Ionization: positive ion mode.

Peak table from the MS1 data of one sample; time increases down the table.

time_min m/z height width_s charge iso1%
0.11 186.960 3.8e1 4 - -
0.11 143.966 3.0e1 6 - -
0.12 258.893 1.5e1 8 - -
0.13 117.940 2.2e1 7 - -
0.14 145.932 3.4e1 5 - -
0.14 139.971 1.3e1 4 - -
0.17 102.095 8.1e0 3 - -
0.19 241.896 1.7e1 4 - -
0.22 163.949 9.1e0 2 - -
0.24 135.952 1.1e1 6 - -
0.25 186.961 2.8e1 15 - -
0.25 142.965 1.7e1 5 - -
0.25 107.959 9.1e0 3 - -
0.26 113.967 4.9e1 28 - -
0.26 145.936 2.5e1 4 - -
0.27 115.965 7.8e0 10 - -
0.30 117.938 2.1e1 20 - -
0.31 158.005 1.1e1 7 - -
0.34 145.929 1.5e1 4 - -
0.34 241.886 1.3e1 4 - -
0.34 140.960 7.1e0 3 - -
0.38 258.886 1.4e1 4 - -
0.39 128.952 4.1e1 7 - -
0.41 241.889 1.7e1 3 - -
0.41 114.976 1.2e1 9 - -
0.41 102.094 1.0e1 6 - -
0.41 111.027 9.1e0 6 - -
0.43 143.964 3.2e1 17 - -
0.46 107.952 9.1e0 12 - -
0.49 159.968 1.0e1 3 - -
0.52 143.963 2.7e1 4 - -
0.52 258.887 1.3e1 4 - -
0.52 158.008 9.1e0 8 - -
0.53 145.962 2.1e1 4 - -
0.53 155.007 8.6e0 6 - -
0.57 142.960 1.1e1 4 - -
0.57 149.960 1.0e1 7 - -
0.58 114.974 1.1e1 5 - -
0.60 135.949 1.2e1 7 - -
0.60 159.963 7.1e0 5 - -
0.61 186.963 3.2e1 6 - -
0.61 158.004 9.1e0 4 - -
0.62 130.970 5.0e1 28 - -
0.63 408.787 7.1e0 7 - -
0.63 102.095 8.1e0 5 - -
0.65 145.941 2.3e1 5 - -
0.66 143.965 3.3e1 5 - -
0.68 146.168 5.5e1 4 - -
0.70 244.022 2.8e1 3 - -
0.70 704.801 2.1e1 3 - -
0.71 755.859 5.5e1 4 - -
0.71 215.920 5.1e1 4 - -
0.71 585.897 4.7e1 4 - -
0.71 785.829 4.2e1 4 - -
0.71 753.860 3.9e1 3 - -
0.71 698.876 3.9e1 4 - -
0.71 481.861 3.8e1 3 - -
0.71 451.912 3.8e1 4 - -
0.71 271.948 3.4e1 4 - -
0.71 783.842 3.4e1 4 - -
0.71 110.312 2.8e1 3 - -
0.71 272.951 2.6e1 3 - -
0.72 582.897 5.0e1 4 - -
0.72 497.918 4.8e1 3 - -
0.72 416.879 4.8e1 3 - -
0.72 870.836 4.8e1 2 - -
0.72 674.850 4.6e1 4 - -
0.72 133.001 3.3e1 4 - -
0.72 130.045 2.3e1 4 - -
0.72 101.030 2.1e1 3 - -
0.72 102.030 1.0e1 4 - -
0.73 141.967 4.8e1 3 - -
0.73 123.046 3.7e1 4 - -
0.73 681.830 3.2e1 3 - -
0.73 327.905 3.2e1 3 - -
0.74 441.888 5.3e1 3 - -
0.74 675.829 3.7e1 4 - -
0.74 115.990 2.5e1 4 - -
0.74 760.811 1.3e1 4 - -
0.74 298.945 4.2e1 3 - -
0.74 537.895 1.7e1 4 - -
0.84 566.723 3.8e1 3 - -
0.85 134.052 5.4e1 5 - -
0.85 120.069 4.3e1 3 - -
0.90 255.115 2.5e1 3 - -
0.92 432.185 3.9e1 3 - -
0.92 619.232 3.8e1 2 - -
0.92 175.117 3.7e1 4 - -
0.92 115.042 2.5e1 6 - -
0.93 1049.346 5.5e1 2 - -
0.93 664.706 3.2e1 3 - -
0.93 558.089 2.5e1 4 - -
0.94 739.156 4.6e1 2 - -
0.94 477.176 2.6e1 3 - -
0.94 330.065 2.1e1 4 - -
0.95 837.149 3.5e1 3 - -
0.96 119.092 2.4e1 4 - -
0.96 241.160 4.0e1 3 - -
0.97 501.044 5.7e1 8 - -
0.97 625.081 2.3e1 5 - -
0.97 278.047 2.0e1 5 - -
0.98 569.128 3.9e1 3 - -
0.98 743.045 2.2e1 5 - -
0.99 607.103 4.4e1 5 - -
1.00 518.016 2.0e1 3 - -
1.01 174.897 2.2e1 8 - -
1.01 203.053 1.9e1 2 - -
1.02 636.961 1.7e1 5 - -
1.03 384.087 2.9e1 3 - -
1.03 837.116 1.8e1 3 - -
1.03 116.075 1.6e1 6 - -
1.04 133.066 1.7e1 7 - -
1.04 104.069 1.4e1 8 - -
1.05 276.000 2.5e1 5 - -
1.05 836.145 1.6e1 5 - -
1.06 189.045 1.6e1 3 - -
1.07 396.038 3.1e1 7 - -
1.07 184.080 1.4e1 7 - -
1.07 433.029 1.1e1 3 - -
1.07 203.054 2.2e1 3 - -
1.07 127.041 1.9e1 5 - -
1.07 105.112 1.5e1 11 - -
1.08 293.081 1.5e1 4 - -
1.08 561.045 9.1e0 6 - -
1.11 143.043 1.1e1 3 - -
1.12 102.060 9.1e0 5 - -
1.12 128.950 8.1e0 3 - -
1.13 205.957 1.8e1 7 - -
1.13 203.058 1.2e1 4 - -
1.13 229.030 7.1e0 4 - -
1.14 277.969 3.4e1 6 - -
1.14 169.017 1.7e1 4 - -
1.14 333.966 9.1e0 5 - -
1.15 141.962 1.8e1 8 - -
1.15 229.971 1.4e1 3 - -
1.15 248.050 7.1e0 4 - -
1.16 157.018 4.0e1 7 - -
1.16 334.978 1.3e1 5 - -
1.16 174.898 1.0e1 3 - -
1.18 129.018 2.6e1 4 - -
1.20 230.995 4.0e1 11 - -
1.20 215.021 3.9e1 7 - -
1.20 543.141 3.9e1 3 - -
1.21 113.964 1.4e1 19 - -
1.22 113.968 1.6e1 4 - -
1.22 347.033 1.1e1 4 - -
1.23 147.082 2.4e1 4 - -
1.23 570.961 1.0e1 4 - -
1.23 419.990 8.1e0 4 - -
1.23 175.019 8.1e0 5 - -
1.23 150.065 1.8e1 5 - -
1.23 128.949 1.5e1 8 - -
1.23 143.035 1.4e1 6 - -
1.23 517.006 1.1e1 3 - -
1.23 591.060 7.1e0 5 - -
1.25 120.069 9.1e0 4 - -
1.25 102.093 8.8e0 4 - -
1.25 305.135 8.2e0 5 - -
1.26 365.114 5.0e1 5 - -
1.26 138.055 1.8e1 4 - -
1.26 102.057 1.6e1 4 - -
1.27 392.993 1.3e1 5 - -
1.28 139.004 3.8e1 8 - -
1.28 115.043 1.9e1 6 - -
1.28 111.007 1.7e1 8 - -
1.28 143.031 1.2e1 3 - -
1.29 277.104 4.5e1 5 - -
1.29 143.959 1.0e1 4 - -
1.29 133.033 8.6e0 3 - -
1.30 259.966 1.4e1 3 - -
1.30 405.986 8.1e0 4 - -
1.31 101.024 1.7e1 4 - -
1.31 204.090 1.1e1 4 - -
1.32 356.156 3.6e1 3 - -
1.32 189.044 2.4e1 10 - -
1.33 136.065 5.4e1 4 - -
1.33 112.052 3.9e1 2 - -
1.33 308.097 2.6e1 3 - -
1.33 130.091 2.5e1 3 - -
1.34 124.041 3.4e1 4 - -
1.34 452.001 1.8e1 4 - -
1.34 139.008 4.3e1 10 - -
1.34 427.029 1.0e1 3 - -
1.35 148.064 3.5e1 8 - -
1.35 141.963 3.5e1 10 - -
1.35 215.017 3.1e1 4 - -
1.36 157.016 3.2e1 9 - -
1.38 158.967 2.2e1 5 - -
1.38 186.014 9.9e0 5 - -
1.38 290.134 8.1e0 3 - -
1.40 261.062 3.2e1 10 - -
1.40 189.041 1.7e1 4 - -
1.40 123.048 4.9e1 9 1 17
1.40 101.029 8.1e0 5 - -
1.41 113.969 2.0e1 8 - -
1.41 222.062 9.1e0 5 - -
1.42 273.942 1.0e1 4 - -
1.43 104.054 4.2e1 6 - -
1.43 407.998 1.8e1 4 - -
1.43 134.044 1.7e1 5 - -
